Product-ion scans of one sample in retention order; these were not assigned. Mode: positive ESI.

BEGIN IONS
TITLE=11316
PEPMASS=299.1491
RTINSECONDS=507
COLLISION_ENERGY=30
54.106 100
72.548 92
89.144 86
291.838 99
END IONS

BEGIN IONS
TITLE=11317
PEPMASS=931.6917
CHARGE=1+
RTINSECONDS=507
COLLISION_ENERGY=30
184.074 100
187.210 31
243.733 32
592.283 31
749.854 31
END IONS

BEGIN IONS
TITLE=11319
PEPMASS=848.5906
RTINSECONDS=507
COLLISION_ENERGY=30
168.084 35
184.074 100
404.285 32
602.885 31
697.061 32
827.076 32
END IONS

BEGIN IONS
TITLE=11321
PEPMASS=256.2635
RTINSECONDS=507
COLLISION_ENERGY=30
100.570 18
256.264 100
END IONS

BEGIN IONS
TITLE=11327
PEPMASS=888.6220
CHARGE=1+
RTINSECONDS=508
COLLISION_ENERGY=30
184.073 100
830.569 5
END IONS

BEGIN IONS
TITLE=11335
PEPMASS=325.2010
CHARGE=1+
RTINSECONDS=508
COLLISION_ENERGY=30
56.072 85
62.443 93
71.091 89
77.984 88
83.565 100
89.277 86
END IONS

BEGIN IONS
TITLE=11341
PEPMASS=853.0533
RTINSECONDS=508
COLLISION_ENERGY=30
146.982 71
363.290 4
647.503 9
669.485 100
670.489 44
793.478 22
794.481 10
END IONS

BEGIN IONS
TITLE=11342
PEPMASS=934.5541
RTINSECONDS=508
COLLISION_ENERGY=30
146.982 49
184.073 26
669.483 100
793.479 33
852.547 40
868.976 23
END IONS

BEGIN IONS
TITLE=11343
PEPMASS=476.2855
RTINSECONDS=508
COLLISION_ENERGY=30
53.971 69
59.071 70
109.129 76
110.085 70
119.862 67
133.036 77
147.940 70
157.051 81
182.939 69
225.976 72
254.723 78
319.069 69
356.763 73
413.169 100
END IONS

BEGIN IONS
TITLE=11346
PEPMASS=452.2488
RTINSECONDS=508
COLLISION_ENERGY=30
52.261 100
78.477 94
81.471 94
91.567 94
125.693 94
218.439 95
426.427 91
END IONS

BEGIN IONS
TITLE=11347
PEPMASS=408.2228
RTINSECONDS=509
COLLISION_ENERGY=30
53.229 86
53.487 94
58.054 88
155.733 86
333.240 100
END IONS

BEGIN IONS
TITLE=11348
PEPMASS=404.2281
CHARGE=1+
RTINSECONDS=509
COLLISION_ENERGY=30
50.951 82
116.006 76
328.132 88
344.834 83
360.773 83
383.956 100
END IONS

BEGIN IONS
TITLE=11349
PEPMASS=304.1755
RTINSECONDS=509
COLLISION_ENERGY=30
58.331 88
70.255 82
108.135 100
192.301 81
END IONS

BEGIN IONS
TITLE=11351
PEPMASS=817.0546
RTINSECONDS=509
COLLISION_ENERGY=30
86.096 9
146.983 13
184.073 100
185.077 13
619.472 6
633.481 18
END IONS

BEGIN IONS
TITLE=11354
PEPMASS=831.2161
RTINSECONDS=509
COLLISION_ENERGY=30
184.073 100
END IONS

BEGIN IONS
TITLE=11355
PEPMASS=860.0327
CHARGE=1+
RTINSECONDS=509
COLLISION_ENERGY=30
184.074 100
315.058 35
407.694 36
491.522 37
524.314 37
526.327 47
528.345 77
557.755 32
736.265 36
801.392 39
END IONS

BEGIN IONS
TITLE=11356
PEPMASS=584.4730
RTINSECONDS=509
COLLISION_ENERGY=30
62.050 96
66.081 81
89.060 100
103.890 93
215.945 75
448.486 83
END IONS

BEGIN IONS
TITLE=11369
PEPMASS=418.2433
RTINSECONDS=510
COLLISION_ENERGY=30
54.694 91
60.898 86
93.651 100
152.170 95
153.188 91
275.353 92
END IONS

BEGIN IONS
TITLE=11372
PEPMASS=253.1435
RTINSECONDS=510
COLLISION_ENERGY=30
51.669 100
119.502 92
150.584 98
END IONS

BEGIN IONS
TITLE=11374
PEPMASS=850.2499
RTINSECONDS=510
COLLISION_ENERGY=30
181.025 5
184.073 100
285.009 7
299.064 10
355.069 31
359.029 9
370.971 6
473.211 6
490.570 6
524.315 16
528.344 12
529.348 9
620.369 5
767.709 6
END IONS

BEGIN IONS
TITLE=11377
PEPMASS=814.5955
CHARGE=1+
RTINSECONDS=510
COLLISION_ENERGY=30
86.096 10
146.982 13
184.073 100
185.077 12
311.162 4
445.865 4
461.095 5
506.463 5
632.475 6
633.477 16
669.472 6
END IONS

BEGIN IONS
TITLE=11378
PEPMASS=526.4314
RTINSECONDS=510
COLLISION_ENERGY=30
89.060 100
133.086 95
277.349 29
312.750 31
406.087 28
479.350 32
END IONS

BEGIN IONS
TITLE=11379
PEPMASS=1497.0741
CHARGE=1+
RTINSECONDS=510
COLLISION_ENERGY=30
184.073 100
185.077 5
END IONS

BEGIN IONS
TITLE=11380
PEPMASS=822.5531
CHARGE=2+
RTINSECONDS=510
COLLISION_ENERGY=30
184.073 100
341.797 7
351.115 7
373.601 8
1214.719 8
END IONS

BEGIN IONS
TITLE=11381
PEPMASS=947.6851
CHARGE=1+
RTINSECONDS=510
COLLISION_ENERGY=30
184.073 100
185.076 11
216.056 5
301.014 6
302.011 12
340.350 5
370.729 6
406.263 5
END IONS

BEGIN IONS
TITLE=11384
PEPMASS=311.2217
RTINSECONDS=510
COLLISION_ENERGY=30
75.570 88
92.371 95
107.356 100
122.871 92
171.543 84
250.262 91
END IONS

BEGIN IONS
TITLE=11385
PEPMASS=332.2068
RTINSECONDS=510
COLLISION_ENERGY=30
50.414 82
50.471 78
55.576 79
79.212 78
125.296 76
152.513 76
163.589 100
END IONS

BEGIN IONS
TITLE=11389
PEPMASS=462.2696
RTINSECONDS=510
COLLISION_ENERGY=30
80.765 97
106.575 100
140.177 95
230.706 90
END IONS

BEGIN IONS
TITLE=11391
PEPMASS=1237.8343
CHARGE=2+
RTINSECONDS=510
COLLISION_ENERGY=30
184.073 100
632.467 11
669.487 13
1052.659 12
1308.628 12
2261.091 10
2386.083 11
END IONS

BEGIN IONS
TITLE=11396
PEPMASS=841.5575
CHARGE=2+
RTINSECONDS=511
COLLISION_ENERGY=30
184.073 100
185.077 5
524.315 7
528.342 5
669.485 16
670.489 10
793.480 9
794.470 4
852.545 7
853.564 5
END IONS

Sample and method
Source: Caenorhabditis elegans
Instrument: Thermo Orbitrap ID-X Tribrid
This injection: method: positive mode lipidomics, C18; material: whole worms (day 1 adults); medium: NGM plates with OP50, 51 mM NaCl; time: day 1 adult; genotype: wild type; chromatography: Reversed phase; Thermo Accucore Vanquish C18+ UHPLC (100 x 2.1mm, 1.5um)
Title: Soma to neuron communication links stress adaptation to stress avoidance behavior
